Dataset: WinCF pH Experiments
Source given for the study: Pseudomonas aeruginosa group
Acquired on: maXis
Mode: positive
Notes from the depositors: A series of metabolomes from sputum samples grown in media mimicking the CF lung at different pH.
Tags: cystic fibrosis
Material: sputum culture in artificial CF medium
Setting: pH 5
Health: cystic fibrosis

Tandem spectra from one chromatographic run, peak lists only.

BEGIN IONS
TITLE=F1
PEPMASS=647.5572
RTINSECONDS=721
120.0832 144
242.2905 137
264.2700 462
265.0314 135
265.2742 142
282.2802 175
282.3112 148
506.5616 144
510.5622 292
585.5233 201
587.4923 342
587.5309 316
588.5305 369
589.5322 177
603.5732 131
645.1701 135
645.5222 364
647.5536 999
END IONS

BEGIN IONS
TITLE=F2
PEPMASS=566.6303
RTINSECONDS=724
236.2701 54
252.3034 183
264.3052 999
265.3077 165
282.3183 321
283.3182 71
284.3307 54
299.3476 30
300.3295 59
307.3534 35
308.3370 137
309.3426 38
311.3366 147
325.3726 37
END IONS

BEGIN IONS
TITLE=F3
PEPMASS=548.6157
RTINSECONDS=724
124.1015 130
131.1033 152
166.1181 139
236.2698 217
252.3054 126
253.1436 130
255.3147 206
264.3038 999
265.3061 337
266.3184 237
268.2825 135
282.3225 256
282.3543 245
283.3224 241
340.3997 132
487.5139 163
493.6674 150
546.6033 380
END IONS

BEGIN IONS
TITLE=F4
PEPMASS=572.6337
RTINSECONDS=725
122.0962 57
185.0073 40
244.1507 39
256.3040 48
257.3070 55
261.2634 38
265.2965 39
283.3055 111
303.1931 47
311.3374 999
311.3872 72
312.3378 271
313.3441 45
384.3974 43
388.3901 58
569.6510 44
570.6213 179
570.6897 53
END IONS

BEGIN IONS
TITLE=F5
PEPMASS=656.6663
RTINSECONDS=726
111.1431 134
149.1612 117
153.1623 125
226.9582 114
231.1342 134
257.1522 130
260.1287 123
471.3723 156
496.4131 143
506.7646 125
538.7138 123
540.6211 128
588.5651 169
588.6740 999
589.6485 295
589.6805 304
594.4541 152
635.7778 125
END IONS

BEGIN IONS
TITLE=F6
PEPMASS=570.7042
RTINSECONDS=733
127.1456 34
209.1817 45
264.2810 41
279.0578 39
283.3431 115
284.3529 39
310.9065 36
311.3809 999
312.3826 266
313.3891 79
315.3073 38
503.7813 41
511.7033 62
521.7834 35
566.6395 43
568.4877 37
568.7314 119
570.7016 84
END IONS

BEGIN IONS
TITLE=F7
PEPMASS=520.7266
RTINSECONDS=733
113.1400 617
123.1514 624
135.1611 441
153.0909 507
162.0970 529
193.0581 455
229.2540 404
240.1722 448
265.1803 404
280.2780 492
285.0576 441
358.7941 404
452.6898 463
482.6646 903
506.6938 984
516.7052 485
517.5009 426
520.7271 999
END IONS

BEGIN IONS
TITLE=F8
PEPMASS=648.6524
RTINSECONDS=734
114.1120 201
124.1038 346
147.1422 179
158.9845 185
187.0578 170
264.3057 999
265.3073 179
275.1516 189
281.2190 176
282.3126 217
301.3452 176
328.4088 192
338.3245 179
587.6174 641
588.6147 308
645.6387 267
646.6132 320
646.7120 192
END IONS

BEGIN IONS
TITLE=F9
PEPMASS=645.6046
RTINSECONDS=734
111.1332 406
125.1467 337
133.1052 350
153.1832 443
168.1232 493
172.1395 493
177.1307 362
262.2929 425
287.2819 368
325.3646 500
388.3425 343
455.4703 418
585.5627 406
587.6165 999
588.6240 637
591.9807 400
602.6058 368
627.6954 400
END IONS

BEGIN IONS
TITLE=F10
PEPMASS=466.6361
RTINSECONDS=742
97.1290 984
111.1229 796
134.1022 671
135.0385 687
141.1450 796
163.1161 687
217.1524 734
243.0220 937
292.6849 858
307.2939 765
334.0454 703
335.2783 999
337.3017 796
350.2243 890
365.2758 718
374.4325 687
406.0045 765
463.7572 858
END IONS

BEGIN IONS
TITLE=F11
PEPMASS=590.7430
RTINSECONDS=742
95.1194 71
124.1238 132
125.1181 73
135.1610 69
306.3667 131
308.3845 999
309.0942 73
401.7176 76
486.1204 71
490.5092 110
529.6502 71
538.7524 158
572.6841 73
576.7591 86
587.4215 88
588.5720 74
588.7121 173
590.7399 732
END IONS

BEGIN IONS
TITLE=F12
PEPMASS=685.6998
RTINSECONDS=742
109.1305 118
111.1422 146
271.2829 122
289.2564 115
301.3051 108
303.0050 115
337.3820 179
348.4073 139
485.6647 141
522.7776 115
567.6774 139
585.2889 120
616.1644 120
617.6864 999
618.4167 160
618.6880 684
682.7914 113
683.8126 160
END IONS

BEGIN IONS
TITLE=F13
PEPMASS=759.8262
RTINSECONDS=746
111.1161 108
111.1517 101
115.1101 97
184.1335 999
185.1388 169
186.1419 95
205.1714 100
221.1622 95
239.1868 109
300.1535 188
357.1904 135
482.6899 129
483.6815 98
487.6807 103
510.7301 131
643.7332 207
757.1067 103
759.8333 266
END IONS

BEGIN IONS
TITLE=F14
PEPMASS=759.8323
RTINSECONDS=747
123.1240 147
124.1284 151
177.2186 145
184.1316 999
185.1419 198
299.1582 234
300.1452 151
429.2251 245
438.9051 169
482.6783 343
483.6861 169
494.7238 216
510.7303 142
518.7331 149
617.6990 189
643.7424 207
757.8981 174
759.8231 318
END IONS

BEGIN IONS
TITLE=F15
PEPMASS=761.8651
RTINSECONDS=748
132.1425 152
147.0338 152
149.0901 270
165.0717 137
184.1331 999
185.1367 287
222.1440 225
281.1350 173
299.1623 167
416.1781 141
429.2363 227
482.6937 193
483.6816 237
494.7223 233
510.7271 355
643.7378 436
759.8265 274
761.8625 265
END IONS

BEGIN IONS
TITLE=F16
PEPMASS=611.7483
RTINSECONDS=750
145.1620 107
165.1689 124
185.2121 140
199.0378 126
293.2857 128
331.2524 115
379.4653 105
427.3406 122
480.6754 107
507.8015 124
510.7174 233
523.9757 109
555.7061 105
569.4088 122
573.6769 122
608.3413 142
609.7905 172
611.7485 999
END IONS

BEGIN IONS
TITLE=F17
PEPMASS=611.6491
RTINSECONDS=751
121.0790 125
121.1206 156
193.1356 123
217.1095 123
283.3094 114
300.3313 136
311.3347 114
314.3366 136
319.3613 112
342.3073 110
342.3956 112
343.1980 172
356.3099 117
371.8073 165
381.0948 110
430.3722 125
609.6938 136
611.6522 999
END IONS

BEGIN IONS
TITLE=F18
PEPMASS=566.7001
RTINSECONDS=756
158.9909 129
165.1862 144
223.2234 129
254.3196 181
255.3043 105
268.3360 154
282.3148 131
282.3514 571
283.3128 202
284.3376 246
300.3290 244
301.3361 110
311.3361 999
312.0694 108
346.0996 107
520.6556 147
521.6556 165
566.7029 123
END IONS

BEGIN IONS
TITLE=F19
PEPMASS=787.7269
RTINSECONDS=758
124.1028 496
133.0067 158
160.0944 149
166.1111 139
178.1854 139
184.0993 999
191.0183 146
193.0237 139
310.9520 139
470.9322 156
494.7189 146
524.4588 160
585.6331 153
591.6039 192
703.9027 139
727.7344 153
785.8324 194
787.7229 479
END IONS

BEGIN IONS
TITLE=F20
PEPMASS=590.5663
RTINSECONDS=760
150.0854 124
186.2201 132
254.2888 121
268.2986 149
282.3274 138
283.2635 142
307.3094 134
308.3015 138
309.3075 121
313.2705 212
314.2719 130
325.3318 140
460.3288 228
546.3605 136
571.5626 126
573.9935 147
579.2009 147
590.5717 999
END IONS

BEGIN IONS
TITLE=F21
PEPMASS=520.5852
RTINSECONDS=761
68.0433 503
125.1040 496
165.1621 606
185.1205 488
254.2879 621
264.2707 999
266.2838 574
270.3145 456
280.1746 456
283.2865 598
286.3205 503
310.3484 456
323.0936 511
393.6895 511
429.9695 480
464.5251 763
482.4802 535
482.5275 653
END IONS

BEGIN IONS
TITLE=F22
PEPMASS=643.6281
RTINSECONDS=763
111.1411 140
125.1519 126
149.0020 132
151.1752 153
169.2176 100
287.3095 122
340.3452 159
343.3683 98
345.2348 179
348.2702 128
361.3310 104
408.3551 102
445.5319 98
510.6502 155
527.5890 201
624.6897 100
641.6365 100
643.6299 999
END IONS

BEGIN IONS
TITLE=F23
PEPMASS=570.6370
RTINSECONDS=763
101.0732 47
122.0073 40
124.1044 46
229.7982 59
256.3228 43
264.3166 44
268.3329 46
283.3036 163
284.3083 62
300.3356 114
310.3628 42
311.3440 999
312.3466 316
313.3347 55
313.3692 51
525.2902 44
567.7159 63
570.6379 162
END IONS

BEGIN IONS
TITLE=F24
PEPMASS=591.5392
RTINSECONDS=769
124.0959 346
133.0877 238
166.1123 220
245.0822 223
254.2948 206
264.2841 223
269.3102 210
282.3365 258
290.2674 206
295.1819 217
309.3540 342
313.2887 416
510.5961 213
520.6354 196
532.2336 199
557.8396 223
589.5414 258
591.5392 999
END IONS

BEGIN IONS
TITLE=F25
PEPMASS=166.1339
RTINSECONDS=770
69.0503 72
91.0993 87
96.0858 51
107.0826 235
109.0992 108
122.0956 101
123.0971 100
123.1112 148
123.8906 71
124.1144 999
125.0987 66
125.1142 198
125.1484 77
125.8677 61
134.0918 100
135.1204 114
149.1008 71
164.1792 97
END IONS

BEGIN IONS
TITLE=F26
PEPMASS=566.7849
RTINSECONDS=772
97.1265 105
149.0598 100
160.0876 124
180.2074 110
189.1029 109
191.2331 93
195.1624 107
300.3759 100
303.3495 95
311.3850 999
373.2465 129
482.6894 102
501.3620 109
510.7083 471
511.7166 190
520.7318 197
522.6702 160
564.7686 171
END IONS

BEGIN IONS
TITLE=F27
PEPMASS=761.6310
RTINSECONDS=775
161.0141 60
183.9672 53
184.0740 999
185.0753 106
190.9120 51
225.0987 51
226.9534 90
365.2606 56
472.3428 52
482.5206 66
484.5646 60
494.5645 131
510.5648 65
536.5588 80
643.5343 130
644.5295 88
759.6083 61
761.6271 87
END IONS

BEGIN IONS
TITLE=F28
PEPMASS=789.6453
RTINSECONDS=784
124.0886 88
164.9933 68
184.0741 999
185.0765 103
206.1767 62
255.1155 85
482.5473 63
497.5808 61
510.5593 155
511.5662 113
536.5699 73
538.6057 78
558.5801 68
605.5436 175
606.5508 178
786.6057 70
787.6168 137
789.6459 103
END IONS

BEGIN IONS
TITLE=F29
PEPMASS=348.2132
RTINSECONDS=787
107.0628 65
124.0893 138
148.0874 528
148.1137 83
149.0892 106
165.1081 70
166.1001 68
189.1114 66
206.1375 99
221.0955 84
230.1417 999
231.1436 257
233.1064 72
248.1515 135
266.0877 68
291.2738 76
305.1614 76
307.1857 84
END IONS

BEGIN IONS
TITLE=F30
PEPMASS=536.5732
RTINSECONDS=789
113.0595 67
125.0031 87
156.0948 72
195.0333 78
200.9515 88
205.0979 67
214.0177 78
226.9560 87
230.1444 102
263.9514 79
264.2680 66
282.3247 175
285.2358 75
292.1899 83
292.2749 70
354.1860 91
467.2386 75
536.5750 999
END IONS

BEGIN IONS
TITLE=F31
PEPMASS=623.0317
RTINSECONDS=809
227.1571 249
232.9227 209
366.0153 233
370.8762 265
393.9712 217
398.9145 201
409.8506 280
443.1530 205
476.5620 209
535.4749 229
540.0008 316
541.0272 221
557.9903 201
558.9742 229
620.9453 225
621.2920 253
621.5051 257
623.0361 999
END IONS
